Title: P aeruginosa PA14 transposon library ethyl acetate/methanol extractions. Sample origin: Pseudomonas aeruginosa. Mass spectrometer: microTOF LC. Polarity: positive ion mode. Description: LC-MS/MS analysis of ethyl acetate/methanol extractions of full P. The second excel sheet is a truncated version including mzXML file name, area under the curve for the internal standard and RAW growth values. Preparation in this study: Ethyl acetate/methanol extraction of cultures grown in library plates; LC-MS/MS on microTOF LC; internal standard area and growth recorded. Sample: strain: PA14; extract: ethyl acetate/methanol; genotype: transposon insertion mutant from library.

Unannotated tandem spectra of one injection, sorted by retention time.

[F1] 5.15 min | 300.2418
<peaks>
159.068 ... 0.70
160.078 ... 0.23
162.052 ... 0.11
172.077 ... 1.00
173.074 ... 0.12
175.059 ... 0.10
176.072 ... 0.09
184.079 ... 0.16
185.082 ... 0.43
186.068 ... 0.09
188.077 ... 0.11
200.105 ... 0.10
230.002 ... 0.13
298.218 ... 0.97
</peaks>

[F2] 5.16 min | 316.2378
<peaks>
146.060 ... 0.10
159.069 ... 0.55
160.069 ... 0.18
162.057 ... 0.25
172.076 ... 0.13
173.077 ... 0.13
174.055 ... 0.12
175.063 ... 0.59
176.067 ... 0.13
186.090 ... 0.47
188.070 ... 0.57
245.102 ... 0.13
298.216 ... 0.13
314.211 ... 1.00
</peaks>

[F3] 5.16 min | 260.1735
<peaks>
147.070 ... 0.41
158.061 ... 0.17
175.065 ... 1.00
176.072 ... 0.17
186.050 ... 0.17
200.109 ... 0.19
201.075 ... 0.24
258.148 ... 0.14
</peaks>

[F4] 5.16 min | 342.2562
<peaks>
97.065 ... 0.22
120.050 ... 0.19
158.063 ... 0.29
159.070 ... 0.68
172.076 ... 0.53
173.082 ... 0.18
175.062 ... 0.16
176.072 ... 0.29
183.067 ... 0.24
189.066 ... 0.32
200.106 ... 0.15
216.115 ... 0.16
324.239 ... 0.24
340.225 ... 1.00
</peaks>

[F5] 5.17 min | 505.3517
<peaks>
95.084 ... 0.05
111.082 ... 0.06
135.117 ... 0.40
153.128 ... 1.00
154.133 ... 0.16
171.139 ... 0.52
172.141 ... 0.05
</peaks>

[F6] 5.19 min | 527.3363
<peaks>
160.038 ... 0.06
169.041 ... 0.10
174.006 ... 0.06
187.059 ... 0.10
203.095 ... 0.07
211.130 ... 0.59
229.142 ... 0.07
253.138 ... 0.06
357.186 ... 0.62
358.189 ... 0.15
364.101 ... 0.06
381.259 ... 1.00
382.266 ... 0.24
383.265 ... 0.05
</peaks>

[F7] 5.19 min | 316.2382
<peaks>
146.068 ... 0.10
158.067 ... 0.09
159.070 ... 0.68
160.071 ... 0.23
162.057 ... 0.23
163.058 ... 0.13
172.076 ... 0.24
173.082 ... 0.09
175.064 ... 0.19
176.065 ... 0.19
186.088 ... 0.36
188.069 ... 0.46
189.073 ... 0.25
314.215 ... 1.00
</peaks>

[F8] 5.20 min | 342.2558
<peaks>
135.119 ... 0.20
158.053 ... 0.37
159.069 ... 1.00
160.073 ... 0.22
172.069 ... 0.41
176.072 ... 0.40
184.073 ... 0.34
186.057 ... 0.27
188.076 ... 0.34
198.102 ... 0.32
300.223 ... 0.21
324.241 ... 0.21
324.271 ... 0.28
340.225 ... 0.96
</peaks>

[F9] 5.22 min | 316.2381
<peaks>
146.056 ... 0.22
159.068 ... 1.00
160.074 ... 0.14
162.056 ... 0.24
172.078 ... 0.59
173.085 ... 0.19
174.050 ... 0.17
175.064 ... 0.87
176.067 ... 0.25
184.072 ... 0.13
186.088 ... 0.17
188.070 ... 0.28
298.214 ... 0.23
314.215 ... 0.78
</peaks>

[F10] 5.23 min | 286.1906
<peaks>
146.058 ... 0.08
147.066 ... 0.17
158.060 ... 0.06
169.122 ... 0.06
173.082 ... 0.06
174.058 ... 0.17
175.062 ... 0.74
176.063 ... 0.08
186.056 ... 1.00
187.061 ... 0.13
188.068 ... 0.17
189.077 ... 0.20
200.070 ... 0.29
202.088 ... 0.17
</peaks>

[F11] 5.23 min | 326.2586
<peaks>
159.069 ... 0.34
160.076 ... 0.15
172.075 ... 0.56
173.082 ... 0.22
183.073 ... 0.06
184.076 ... 0.23
185.084 ... 0.22
186.089 ... 0.15
198.092 ... 0.40
199.093 ... 0.14
224.108 ... 0.07
257.170 ... 0.06
310.313 ... 0.05
324.231 ... 1.00
</peaks>

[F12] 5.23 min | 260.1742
<peaks>
146.061 ... 0.16
147.067 ... 0.13
160.070 ... 0.15
174.048 ... 0.17
175.063 ... 1.00
176.072 ... 0.17
186.054 ... 0.52
187.047 ... 0.22
188.077 ... 0.25
200.072 ... 0.12
202.108 ... 0.14
218.134 ... 0.15
258.150 ... 0.23
</peaks>

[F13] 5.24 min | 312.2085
<peaks>
107.048 ... 0.22
143.003 ... 0.18
146.061 ... 0.37
147.056 ... 0.19
149.062 ... 0.24
161.055 ... 0.23
175.062 ... 1.00
184.073 ... 0.20
186.055 ... 0.70
188.078 ... 0.34
199.087 ... 0.21
203.031 ... 0.18
204.150 ... 0.20
263.108 ... 0.41
</peaks>

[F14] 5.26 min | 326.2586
<peaks>
159.066 ... 0.22
160.078 ... 0.12
172.075 ... 0.55
173.079 ... 0.15
184.077 ... 0.20
185.087 ... 0.11
186.092 ... 0.13
196.075 ... 0.05
198.093 ... 0.26
199.097 ... 0.05
200.108 ... 0.05
212.107 ... 0.06
226.120 ... 0.04
324.232 ... 1.00
</peaks>

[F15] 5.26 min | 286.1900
<peaks>
146.059 ... 0.20
147.064 ... 0.14
159.064 ... 0.11
174.048 ... 0.19
175.063 ... 1.00
183.050 ... 0.13
186.055 ... 0.95
187.054 ... 0.18
188.068 ... 0.58
189.078 ... 0.15
200.068 ... 0.30
201.085 ... 0.28
202.083 ... 0.18
248.139 ... 0.11
</peaks>

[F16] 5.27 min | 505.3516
<peaks>
97.065 ... 0.08
107.087 ... 0.04
109.102 ... 0.04
111.117 ... 0.06
135.118 ... 0.21
153.128 ... 1.00
154.130 ... 0.08
171.138 ... 0.34
</peaks>

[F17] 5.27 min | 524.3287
<peaks>
71.052 ... 0.10
153.127 ... 0.13
171.140 ... 0.14
182.998 ... 0.08
187.060 ... 0.10
203.022 ... 0.06
211.133 ... 0.50
245.030 ... 0.10
263.126 ... 0.10
357.188 ... 0.69
381.255 ... 1.00
415.229 ... 0.08
423.266 ... 0.08
433.228 ... 0.09
</peaks>

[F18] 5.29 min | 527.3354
<peaks>
157.013 ... 0.04
169.045 ... 0.10
187.053 ... 0.11
211.128 ... 0.60
212.134 ... 0.15
287.117 ... 0.06
357.191 ... 0.66
358.196 ... 0.20
359.205 ... 0.04
381.260 ... 1.00
382.260 ... 0.19
383.274 ... 0.04
509.321 ... 0.06
</peaks>

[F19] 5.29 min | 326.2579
<peaks>
146.057 ... 0.05
159.069 ... 0.23
160.074 ... 0.13
168.087 ... 0.08
172.075 ... 1.00
173.082 ... 0.16
175.059 ... 0.05
184.078 ... 0.10
185.084 ... 0.06
186.094 ... 0.12
198.094 ... 0.22
200.110 ... 0.17
211.093 ... 0.05
324.234 ... 0.58
</peaks>

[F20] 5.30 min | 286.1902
<peaks>
119.074 ... 0.07
146.063 ... 0.29
163.149 ... 0.07
174.056 ... 0.36
175.064 ... 0.68
186.057 ... 1.00
187.059 ... 0.22
188.070 ... 0.38
189.078 ... 0.12
200.072 ... 0.12
202.095 ... 0.15
213.117 ... 0.07
214.095 ... 0.06
230.128 ... 0.07
</peaks>

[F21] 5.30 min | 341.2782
<peaks>
69.072 ... 0.31
159.070 ... 1.00
172.073 ... 0.37
175.056 ... 0.36
176.064 ... 0.46
184.074 ... 0.54
185.074 ... 0.62
186.095 ... 0.51
224.105 ... 0.36
225.108 ... 0.29
240.146 ... 0.36
283.262 ... 0.32
294.170 ... 0.29
324.231 ... 0.41
</peaks>

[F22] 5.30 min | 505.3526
<peaks>
135.118 ... 0.28
153.129 ... 1.00
154.134 ... 0.08
171.139 ... 0.40
172.142 ... 0.05
</peaks>

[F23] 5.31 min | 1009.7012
<peaks>
129.054 ... 0.07
135.123 ... 0.05
153.056 ... 0.07
153.127 ... 0.28
171.137 ... 1.00
172.133 ... 0.07
189.152 ... 0.45
201.074 ... 0.07
239.090 ... 0.10
275.109 ... 0.05
293.118 ... 0.08
341.265 ... 0.15
359.279 ... 0.17
360.286 ... 0.06
</peaks>

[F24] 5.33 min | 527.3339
<peaks>
127.034 ... 0.09
169.045 ... 0.26
187.056 ... 0.15
198.093 ... 0.14
211.132 ... 1.00
239.050 ... 0.09
297.150 ... 0.08
315.206 ... 0.11
357.185 ... 0.58
358.190 ... 0.24
381.257 ... 0.63
383.260 ... 0.08
485.158 ... 0.12
486.493 ... 0.15
</peaks>

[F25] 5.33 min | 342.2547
<peaks>
136.017 ... 0.22
159.067 ... 1.00
160.058 ... 0.22
162.052 ... 0.65
172.076 ... 1.00
173.082 ... 0.27
175.067 ... 0.42
184.077 ... 0.65
198.091 ... 0.22
199.085 ... 0.26
244.133 ... 0.23
254.163 ... 0.27
301.229 ... 0.23
340.222 ... 0.52
</peaks>

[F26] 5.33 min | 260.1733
<peaks>
131.075 ... 0.20
146.060 ... 0.15
147.065 ... 0.42
148.078 ... 0.13
159.104 ... 0.18
175.064 ... 1.00
176.072 ... 0.10
188.077 ... 0.17
200.108 ... 0.10
258.142 ... 0.37
</peaks>

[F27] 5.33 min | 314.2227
<peaks>
146.062 ... 0.45
159.066 ... 0.32
170.096 ... 0.36
173.082 ... 0.18
174.061 ... 0.21
175.063 ... 1.00
184.072 ... 0.27
186.051 ... 0.59
188.068 ... 0.65
200.072 ... 0.21
227.092 ... 0.22
234.109 ... 0.19
260.061 ... 0.23
296.332 ... 0.39
</peaks>

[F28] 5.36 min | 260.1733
<peaks>
107.049 ... 0.09
116.061 ... 0.14
130.063 ... 0.10
133.053 ... 0.10
146.068 ... 0.08
147.066 ... 0.13
161.056 ... 0.07
175.064 ... 1.00
176.059 ... 0.12
186.055 ... 0.16
188.074 ... 0.24
</peaks>

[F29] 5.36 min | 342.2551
<peaks>
146.061 ... 0.19
159.067 ... 1.00
160.076 ... 0.42
162.052 ... 0.20
163.068 ... 0.19
172.072 ... 0.39
175.064 ... 0.60
176.081 ... 0.17
188.077 ... 0.21
199.091 ... 0.20
219.161 ... 0.18
242.145 ... 0.17
324.221 ... 0.49
325.230 ... 0.21
</peaks>

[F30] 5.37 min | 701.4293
<peaks>
85.029 ... 0.10
211.133 ... 0.31
315.106 ... 0.79
317.116 ... 0.09
333.110 ... 0.10
361.379 ... 0.10
385.198 ... 0.09
409.294 ... 1.00
410.276 ... 0.24
437.877 ... 0.08
503.249 ... 0.15
504.258 ... 0.14
553.705 ... 0.09
555.353 ... 0.18
</peaks>

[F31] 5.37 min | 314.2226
<peaks>
120.029 ... 0.17
130.063 ... 0.33
146.065 ... 0.26
147.070 ... 0.25
162.060 ... 0.17
174.059 ... 0.31
175.062 ... 0.69
186.058 ... 0.15
188.069 ... 0.51
198.094 ... 0.14
216.103 ... 0.14
296.324 ... 0.20
312.226 ... 0.35
314.220 ... 1.00
</peaks>

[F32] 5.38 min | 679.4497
<peaks>
85.028 ... 0.12
121.104 ... 0.09
135.118 ... 0.14
153.052 ... 0.09
153.128 ... 0.89
163.149 ... 0.60
164.153 ... 0.14
171.139 ... 0.54
172.141 ... 0.09
181.159 ... 1.00
182.162 ... 0.18
199.169 ... 0.83
239.089 ... 0.46
293.126 ... 0.14
</peaks>

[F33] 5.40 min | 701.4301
<peaks>
85.030 ... 0.09
169.047 ... 0.14
211.129 ... 0.35
315.105 ... 1.00
316.112 ... 0.08
333.113 ... 0.16
357.187 ... 0.17
409.292 ... 0.94
410.296 ... 0.25
474.993 ... 0.12
503.248 ... 0.30
504.247 ... 0.14
555.350 ... 0.37
556.345 ... 0.08
</peaks>

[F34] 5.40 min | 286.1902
<peaks>
146.061 ... 0.16
147.067 ... 0.18
166.982 ... 0.12
174.056 ... 0.13
175.063 ... 1.00
176.069 ... 0.33
186.057 ... 0.79
187.053 ... 0.21
188.079 ... 0.16
200.079 ... 0.24
201.078 ... 0.16
202.092 ... 0.16
214.086 ... 0.19
215.089 ... 0.13
</peaks>

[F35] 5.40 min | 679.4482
<peaks>
97.066 ... 0.08
135.118 ... 0.25
153.130 ... 0.97
163.150 ... 0.52
171.066 ... 0.08
171.138 ... 0.58
172.142 ... 0.09
181.160 ... 0.85
189.150 ... 0.08
199.173 ... 1.00
200.175 ... 0.09
239.090 ... 0.20
257.102 ... 0.12
275.114 ... 0.10
</peaks>

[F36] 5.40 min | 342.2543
<peaks>
159.070 ... 0.68
160.079 ... 0.43
162.060 ... 0.42
172.080 ... 1.00
173.083 ... 0.32
174.057 ... 0.24
175.062 ... 0.23
184.069 ... 0.26
185.080 ... 0.43
186.062 ... 0.24
187.091 ... 0.32
188.069 ... 0.33
228.141 ... 0.24
324.244 ... 0.40
</peaks>

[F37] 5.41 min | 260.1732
<peaks>
146.061 ... 0.84
147.080 ... 0.27
175.063 ... 1.00
176.072 ... 0.27
186.062 ... 0.77
188.074 ... 0.56
203.105 ... 0.33
258.151 ... 0.53
</peaks>

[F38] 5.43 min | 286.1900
<peaks>
117.059 ... 0.08
146.061 ... 0.21
148.078 ... 0.08
162.069 ... 0.09
174.057 ... 0.11
175.062 ... 0.72
184.069 ... 0.12
186.056 ... 1.00
187.057 ... 0.18
188.068 ... 0.20
189.081 ... 0.10
198.089 ... 0.06
201.073 ... 0.19
202.088 ... 0.10
</peaks>

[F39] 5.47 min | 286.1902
<peaks>
130.063 ... 0.10
132.040 ... 0.12
146.061 ... 0.25
147.067 ... 0.17
158.053 ... 0.10
174.057 ... 0.16
175.064 ... 0.73
176.065 ... 0.11
186.057 ... 1.00
187.059 ... 0.13
188.069 ... 0.33
202.087 ... 0.19
214.105 ... 0.12
244.054 ... 0.10
</peaks>

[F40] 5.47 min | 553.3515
<peaks>
167.023 ... 0.14
187.066 ... 0.14
197.028 ... 0.16
211.132 ... 1.00
237.143 ... 0.14
285.166 ... 0.15
288.188 ... 0.14
300.192 ... 0.13
357.186 ... 0.50
358.192 ... 0.32
383.199 ... 0.20
407.282 ... 0.99
408.285 ... 0.18
409.297 ... 0.38
</peaks>

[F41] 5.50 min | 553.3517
<peaks>
169.047 ... 0.11
186.081 ... 0.12
211.132 ... 0.54
212.132 ... 0.29
239.162 ... 0.12
288.187 ... 0.11
357.187 ... 0.39
365.271 ... 0.14
373.084 ... 0.13
385.223 ... 0.12
407.275 ... 1.00
409.289 ... 0.29
410.300 ... 0.13
454.939 ... 0.13
</peaks>

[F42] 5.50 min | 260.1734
<peaks>
81.074 ... 0.17
130.092 ... 0.19
146.061 ... 0.21
147.072 ... 0.44
148.070 ... 0.19
175.065 ... 1.00
176.069 ... 0.18
186.048 ... 0.27
188.069 ... 0.16
242.145 ... 0.17
243.168 ... 0.19
</peaks>

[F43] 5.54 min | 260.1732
<peaks>
146.061 ... 0.23
149.049 ... 0.33
159.072 ... 0.36
160.095 ... 0.15
175.064 ... 1.00
176.066 ... 0.17
186.055 ... 0.29
187.060 ... 0.23
188.078 ... 0.29
201.074 ... 0.26
258.153 ... 0.42
</peaks>

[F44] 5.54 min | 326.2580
<peaks>
83.049 ... 0.47
136.985 ... 0.40
137.067 ... 0.42
159.069 ... 1.00
160.078 ... 0.45
161.007 ... 0.40
172.065 ... 0.55
173.082 ... 0.51
183.067 ... 0.40
184.076 ... 0.80
186.098 ... 0.60
190.032 ... 0.44
286.221 ... 0.42
287.117 ... 0.38
</peaks>

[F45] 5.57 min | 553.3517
<peaks>
169.039 ... 0.18
203.022 ... 0.09
211.133 ... 0.94
212.129 ... 0.22
245.030 ... 0.07
283.252 ... 0.06
331.121 ... 0.07
349.176 ... 0.07
357.186 ... 0.90
358.192 ... 0.17
385.218 ... 0.08
407.272 ... 1.00
408.275 ... 0.24
409.296 ... 0.18
</peaks>

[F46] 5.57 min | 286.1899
<peaks>
119.074 ... 0.11
146.059 ... 0.23
147.064 ... 0.38
159.072 ... 0.10
170.065 ... 0.12
174.056 ... 0.12
175.062 ... 1.00
176.072 ... 0.18
186.052 ... 0.98
187.059 ... 0.14
188.072 ... 0.50
200.072 ... 0.11
201.081 ... 0.26
202.092 ... 0.12
</peaks>

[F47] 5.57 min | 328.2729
<peaks>
124.988 ... 0.14
159.064 ... 0.35
162.044 ... 0.19
168.079 ... 0.15
172.077 ... 0.43
184.074 ... 0.43
185.085 ... 0.38
186.092 ... 0.35
209.088 ... 0.15
211.065 ... 0.17
214.123 ... 0.24
235.125 ... 0.17
263.081 ... 0.16
326.248 ... 1.00
</peaks>

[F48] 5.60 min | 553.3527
<peaks>
169.046 ... 0.10
171.142 ... 0.11
187.055 ... 0.10
211.128 ... 0.47
239.158 ... 0.12
313.092 ... 0.10
357.187 ... 0.82
358.185 ... 0.10
359.191 ... 0.09
383.207 ... 0.10
407.270 ... 1.00
408.274 ... 0.17
409.288 ... 0.48
410.281 ... 0.13
</peaks>

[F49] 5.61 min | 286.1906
<peaks>
146.060 ... 0.08
147.067 ... 0.15
174.051 ... 0.33
175.063 ... 0.57
176.073 ... 0.24
184.083 ... 0.14
186.052 ... 1.00
187.055 ... 0.11
188.072 ... 0.27
189.063 ... 0.10
200.067 ... 0.16
202.066 ... 0.08
203.085 ... 0.10
284.330 ... 0.08
</peaks>

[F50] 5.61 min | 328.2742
<peaks>
159.065 ... 0.52
160.078 ... 0.21
172.073 ... 0.35
176.063 ... 0.11
184.080 ... 0.16
185.086 ... 0.20
187.099 ... 0.12
214.125 ... 0.17
217.070 ... 0.11
228.110 ... 0.11
270.179 ... 0.14
273.131 ... 0.14
326.248 ... 1.00
326.370 ... 0.14
</peaks>

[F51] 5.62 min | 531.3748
<peaks>
95.087 ... 0.19
97.102 ... 0.17
135.116 ... 0.23
137.141 ... 0.08
153.126 ... 1.00
161.136 ... 0.18
163.150 ... 0.43
171.139 ... 0.52
179.138 ... 0.11
180.146 ... 0.12
181.156 ... 0.60
182.165 ... 0.09
199.169 ... 0.87
531.379 ... 0.22
</peaks>

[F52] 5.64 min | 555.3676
<peaks>
169.047 ... 0.12
211.134 ... 0.59
239.164 ... 0.12
270.169 ... 0.13
357.181 ... 1.00
358.199 ... 0.13
383.189 ... 0.15
385.219 ... 0.21
386.237 ... 0.11
407.275 ... 0.35
409.289 ... 0.53
410.297 ... 0.31
465.207 ... 0.11
553.338 ... 0.70
</peaks>

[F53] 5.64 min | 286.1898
<peaks>
146.079 ... 0.09
147.064 ... 0.12
162.058 ... 0.12
174.048 ... 0.13
175.064 ... 1.00
176.074 ... 0.10
180.078 ... 0.09
184.082 ... 0.09
186.060 ... 0.79
187.056 ... 0.50
188.066 ... 0.24
189.084 ... 0.13
201.077 ... 0.09
210.085 ... 0.08
</peaks>

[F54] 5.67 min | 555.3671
<peaks>
124.988 ... 0.09
169.047 ... 0.19
211.129 ... 0.81
239.159 ... 0.12
240.166 ... 0.13
357.184 ... 0.90
358.199 ... 0.10
385.212 ... 0.14
386.224 ... 0.10
407.279 ... 0.09
408.251 ... 0.10
409.291 ... 1.00
410.304 ... 0.12
553.341 ... 0.10
</peaks>

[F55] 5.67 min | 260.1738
<peaks>
144.080 ... 0.13
146.058 ... 0.41
147.064 ... 0.10
175.062 ... 1.00
176.072 ... 0.15
186.063 ... 0.17
188.073 ... 0.11
201.074 ... 0.24
203.104 ... 0.18
244.158 ... 0.18
258.163 ... 0.13
</peaks>

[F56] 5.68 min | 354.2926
<peaks>
160.070 ... 0.32
172.077 ... 0.42
173.080 ... 0.33
190.999 ... 0.32
198.096 ... 0.43
214.114 ... 0.28
225.989 ... 0.32
228.140 ... 0.38
280.182 ... 0.31
352.264 ... 1.00
</peaks>

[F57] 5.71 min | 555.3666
<peaks>
81.074 ... 0.09
169.044 ... 0.16
211.126 ... 0.52
212.135 ... 0.12
239.159 ... 0.41
255.140 ... 0.09
313.105 ... 0.15
357.192 ... 0.84
358.193 ... 0.12
385.219 ... 0.22
409.291 ... 1.00
410.295 ... 0.25
423.196 ... 0.12
465.238 ... 0.09
</peaks>

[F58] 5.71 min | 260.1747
<peaks>
104.049 ... 0.15
133.053 ... 0.19
146.061 ... 0.11
147.072 ... 0.15
160.054 ... 0.19
161.039 ... 0.12
175.060 ... 1.00
176.066 ... 0.12
186.046 ... 0.18
188.063 ... 0.08
200.099 ... 0.10
244.173 ... 0.12
</peaks>

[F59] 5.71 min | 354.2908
<peaks>
159.066 ... 0.69
160.070 ... 0.22
172.073 ... 0.37
173.074 ... 0.29
185.091 ... 0.29
186.087 ... 1.00
200.090 ... 0.32
228.140 ... 0.30
258.163 ... 0.30
352.268 ... 0.75
</peaks>

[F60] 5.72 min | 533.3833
<peaks>
81.070 ... 0.07
83.083 ... 0.08
97.065 ... 0.07
109.103 ... 0.26
125.095 ... 0.12
135.117 ... 0.14
153.128 ... 0.70
154.132 ... 0.07
163.148 ... 0.52
164.152 ... 0.09
171.135 ... 0.36
181.159 ... 1.00
182.163 ... 0.11
199.167 ... 0.37
</peaks>

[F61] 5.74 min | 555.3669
<peaks>
187.053 ... 0.22
197.126 ... 0.12
211.132 ... 0.87
212.157 ... 0.09
239.163 ... 0.25
269.175 ... 0.11
270.254 ... 0.10
280.193 ... 0.11
313.094 ... 0.16
357.188 ... 0.54
358.191 ... 0.14
385.210 ... 0.28
409.291 ... 1.00
410.290 ... 0.26
</peaks>

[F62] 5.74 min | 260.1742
<peaks>
130.070 ... 0.34
147.066 ... 0.40
175.064 ... 1.00
176.075 ... 0.13
188.075 ... 0.51
198.085 ... 0.25
246.190 ... 0.15
258.166 ... 0.21
</peaks>

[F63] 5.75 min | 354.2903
<peaks>
159.068 ... 0.41
172.075 ... 1.00
173.074 ... 0.32
198.094 ... 0.35
202.125 ... 0.38
209.006 ... 0.44
213.807 ... 0.38
220.996 ... 0.42
303.192 ... 0.37
311.303 ... 0.28
321.164 ... 0.56
</peaks>

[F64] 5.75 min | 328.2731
<peaks>
146.015 ... 0.52
159.070 ... 1.00
172.081 ... 0.48
173.083 ... 0.50
185.091 ... 0.37
187.056 ... 0.42
214.086 ... 0.31
215.085 ... 0.31
225.042 ... 0.33
227.102 ... 0.55
326.252 ... 0.80
</peaks>

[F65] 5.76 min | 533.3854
<peaks>
83.092 ... 0.09
95.084 ... 0.13
121.100 ... 0.10
135.117 ... 0.16
153.128 ... 0.61
154.130 ... 0.15
163.148 ... 0.68
164.159 ... 0.13
171.137 ... 0.23
181.160 ... 1.00
182.162 ... 0.15
199.170 ... 0.38
200.179 ... 0.17
311.250 ... 0.10
</peaks>

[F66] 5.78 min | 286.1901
<peaks>
146.060 ... 0.67
147.066 ... 0.43
159.064 ... 0.26
174.060 ... 0.35
175.061 ... 0.98
176.072 ... 0.34
186.057 ... 1.00
187.052 ... 0.19
188.070 ... 0.84
198.076 ... 0.14
201.066 ... 0.16
202.088 ... 0.22
214.117 ... 0.15
225.147 ... 0.17
</peaks>

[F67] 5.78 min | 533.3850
<peaks>
83.089 ... 0.08
97.063 ... 0.11
107.088 ... 0.10
135.117 ... 0.27
143.110 ... 0.15
153.127 ... 0.79
154.126 ... 0.12
163.147 ... 0.84
164.153 ... 0.10
171.140 ... 0.34
172.135 ... 0.14
181.160 ... 1.00
199.170 ... 0.48
200.176 ... 0.13
</peaks>

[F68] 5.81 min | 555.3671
<peaks>
187.052 ... 0.07
211.130 ... 0.57
212.138 ... 0.07
239.164 ... 0.14
357.186 ... 0.59
357.396 ... 0.05
358.193 ... 0.14
385.219 ... 0.23
386.218 ... 0.06
409.290 ... 1.00
410.297 ... 0.37
411.206 ... 0.05
411.305 ... 0.05
512.332 ... 0.05
</peaks>

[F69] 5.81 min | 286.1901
<peaks>
130.070 ... 0.16
134.047 ... 0.21
146.060 ... 1.00
147.070 ... 0.26
158.061 ... 0.38
175.064 ... 0.99
186.053 ... 0.79
187.054 ... 0.30
188.069 ... 0.21
201.075 ... 0.52
202.088 ... 0.28
230.119 ... 0.19
254.195 ... 0.21
270.180 ... 0.17
</peaks>

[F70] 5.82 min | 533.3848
<peaks>
79.055 ... 0.07
83.085 ... 0.06
85.100 ... 0.06
109.103 ... 0.05
125.097 ... 0.08
135.118 ... 0.33
153.127 ... 0.84
154.129 ... 0.14
163.147 ... 0.76
164.151 ... 0.10
171.139 ... 0.44
181.159 ... 1.00
199.170 ... 0.42
200.171 ... 0.10
</peaks>

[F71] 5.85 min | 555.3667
<peaks>
173.016 ... 0.12
187.056 ... 0.16
211.128 ... 0.53
212.145 ... 0.17
213.136 ... 0.14
239.156 ... 0.37
240.167 ... 0.15
253.149 ... 0.18
357.192 ... 0.83
386.231 ... 0.14
409.291 ... 1.00
410.294 ... 0.17
427.325 ... 0.12
539.328 ... 0.22
</peaks>

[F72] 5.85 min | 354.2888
<peaks>
96.088 ... 0.44
97.065 ... 0.39
121.107 ... 0.42
159.074 ... 0.53
160.079 ... 0.62
172.079 ... 1.00
186.096 ... 0.71
187.100 ... 0.56
197.145 ... 0.45
228.131 ... 0.65
258.168 ... 0.36
311.293 ... 0.73
312.305 ... 0.38
352.263 ... 0.41
</peaks>

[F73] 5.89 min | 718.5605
<peaks>
97.096 ... 0.08
99.079 ... 0.08
165.167 ... 0.08
173.024 ... 0.09
308.297 ... 0.05
313.299 ... 0.09
333.994 ... 0.07
339.280 ... 0.08
512.478 ... 0.10
577.516 ... 1.00
578.524 ... 0.27
579.551 ... 0.09
607.433 ... 0.05
660.300 ... 0.05
</peaks>

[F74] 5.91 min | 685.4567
<peaks>
253.058 ... 0.11
317.065 ... 0.14
335.299 ... 0.16
353.265 ... 1.00
354.276 ... 0.09
357.143 ... 0.14
380.273 ... 0.12
553.346 ... 0.18
663.676 ... 0.14
683.277 ... 0.06
</peaks>

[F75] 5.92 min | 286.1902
<peaks>
116.047 ... 0.12
147.067 ... 0.27
158.061 ... 0.11
174.048 ... 0.13
175.066 ... 1.00
176.064 ... 0.27
184.078 ... 0.20
186.058 ... 0.76
187.056 ... 0.17
188.075 ... 0.32
189.109 ... 0.14
200.070 ... 0.20
202.088 ... 0.16
284.166 ... 0.12
</peaks>

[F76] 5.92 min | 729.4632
<peaks>
169.048 ... 0.10
213.071 ... 0.08
314.208 ... 0.07
315.103 ... 0.15
368.336 ... 0.07
396.096 ... 0.07
437.323 ... 0.32
438.345 ... 0.11
583.373 ... 0.08
584.403 ... 0.08
591.522 ... 0.08
685.429 ... 1.00
686.441 ... 0.65
687.435 ... 0.12
</peaks>

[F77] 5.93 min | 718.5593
<peaks>
155.014 ... 0.09
163.142 ... 0.10
219.096 ... 0.09
239.237 ... 0.18
265.254 ... 0.10
266.264 ... 0.14
283.285 ... 0.14
339.274 ... 0.10
352.197 ... 0.09
480.300 ... 0.09
577.518 ... 1.00
578.525 ... 0.47
579.526 ... 0.08
675.933 ... 0.12
</peaks>

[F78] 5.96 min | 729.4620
<peaks>
214.142 ... 0.09
301.076 ... 0.10
371.167 ... 0.06
376.330 ... 0.10
425.061 ... 0.13
437.318 ... 0.08
503.269 ... 0.06
581.372 ... 0.08
589.515 ... 0.06
685.429 ... 0.77
686.442 ... 1.00
686.602 ... 0.10
687.445 ... 0.23
688.443 ... 0.07
</peaks>

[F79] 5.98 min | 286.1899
<peaks>
128.057 ... 0.08
146.060 ... 0.28
147.070 ... 0.10
159.075 ... 0.16
168.088 ... 0.11
174.052 ... 0.11
175.065 ... 0.62
186.056 ... 1.00
187.058 ... 0.15
188.067 ... 0.25
191.053 ... 0.09
200.037 ... 0.09
202.089 ... 0.09
214.087 ... 0.12
</peaks>

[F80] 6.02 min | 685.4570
<peaks>
168.014 ... 0.12
297.262 ... 0.06
313.275 ... 0.08
333.271 ... 0.09
353.267 ... 1.00
354.266 ... 0.32
358.241 ... 0.09
371.192 ... 0.06
371.290 ... 0.08
379.280 ... 0.08
426.259 ... 0.14
496.263 ... 0.04
551.325 ... 0.08
609.407 ... 0.06
</peaks>

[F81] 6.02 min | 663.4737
<peaks>
307.119 ... 0.11
327.075 ... 0.14
383.134 ... 0.47
384.141 ... 0.13
439.206 ... 0.69
440.207 ... 0.34
495.266 ... 1.00
496.271 ... 0.54
551.334 ... 0.81
552.336 ... 0.29
553.332 ... 0.18
607.383 ... 0.42
608.402 ... 0.18
660.303 ... 0.11
</peaks>

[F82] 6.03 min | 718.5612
<peaks>
83.078 ... 0.10
165.167 ... 0.09
239.230 ... 0.14
247.241 ... 0.09
265.253 ... 0.14
282.286 ... 0.13
313.286 ... 0.12
362.274 ... 0.09
495.265 ... 0.08
577.527 ... 1.00
578.530 ... 0.36
579.538 ... 0.14
580.519 ... 0.12
609.351 ... 0.10
</peaks>

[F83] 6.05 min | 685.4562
<peaks>
330.113 ... 0.50
353.274 ... 0.61
364.187 ... 0.46
379.278 ... 1.00
441.164 ... 0.59
497.266 ... 0.59
595.736 ... 0.72
683.426 ... 0.54
</peaks>

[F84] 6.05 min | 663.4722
<peaks>
289.021 ... 0.10
340.324 ... 0.10
354.245 ... 0.11
383.142 ... 0.38
439.199 ... 0.77
440.208 ... 0.20
495.266 ... 1.00
496.260 ... 0.54
497.284 ... 0.16
521.665 ... 0.12
551.328 ... 0.89
552.335 ... 0.33
607.387 ... 0.50
608.392 ... 0.33
</peaks>

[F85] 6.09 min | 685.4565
<peaks>
219.152 ... 0.92
439.185 ... 1.00
495.313 ... 0.80
608.373 ... 0.84
680.430 ... 0.76
</peaks>

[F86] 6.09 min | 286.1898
<peaks>
132.077 ... 0.11
147.068 ... 0.25
148.070 ... 0.11
158.060 ... 0.13
159.068 ... 0.11
161.047 ... 0.15
174.060 ... 0.11
175.060 ... 1.00
186.054 ... 1.00
188.069 ... 0.79
202.089 ... 0.11
255.160 ... 0.14
260.174 ... 0.14
284.316 ... 0.12
</peaks>

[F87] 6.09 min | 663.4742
<peaks>
102.057 ... 0.06
307.120 ... 0.05
311.044 ... 0.06
327.072 ... 0.15
328.079 ... 0.08
383.139 ... 0.19
439.202 ... 0.65
440.198 ... 0.12
495.258 ... 1.00
496.267 ... 0.20
497.269 ... 0.06
551.322 ... 0.74
552.332 ... 0.27
607.389 ... 0.36
</peaks>

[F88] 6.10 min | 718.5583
<peaks>
95.084 ... 0.10
97.102 ... 0.09
109.103 ... 0.15
135.112 ... 0.07
151.150 ... 0.08
239.233 ... 0.13
248.254 ... 0.08
250.085 ... 0.08
282.285 ... 0.17
314.267 ... 0.14
379.290 ... 0.08
543.226 ... 0.07
577.518 ... 1.00
578.525 ... 0.23
</peaks>

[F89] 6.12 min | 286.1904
<peaks>
118.068 ... 0.21
132.048 ... 0.16
148.071 ... 0.14
170.094 ... 0.15
172.077 ... 0.24
174.049 ... 0.16
175.067 ... 0.76
176.064 ... 0.32
186.058 ... 1.00
187.058 ... 0.20
188.069 ... 0.14
200.073 ... 0.16
202.091 ... 0.37
214.092 ... 0.18
</peaks>

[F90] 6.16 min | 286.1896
<peaks>
92.057 ... 0.13
132.040 ... 0.17
146.059 ... 0.25
147.071 ... 0.29
162.053 ... 0.17
170.061 ... 0.16
175.061 ... 0.58
186.056 ... 1.00
187.074 ... 0.22
188.068 ... 0.42
189.068 ... 0.15
214.096 ... 0.16
244.184 ... 0.17
245.171 ... 0.19
</peaks>

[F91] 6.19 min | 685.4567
<peaks>
133.090 ... 0.55
181.029 ... 0.80
310.831 ... 0.62
331.261 ... 0.55
358.698 ... 1.00
440.201 ... 0.70
497.266 ... 0.47
498.276 ... 0.70
552.327 ... 0.47
608.405 ... 0.75
641.338 ... 0.55
</peaks>
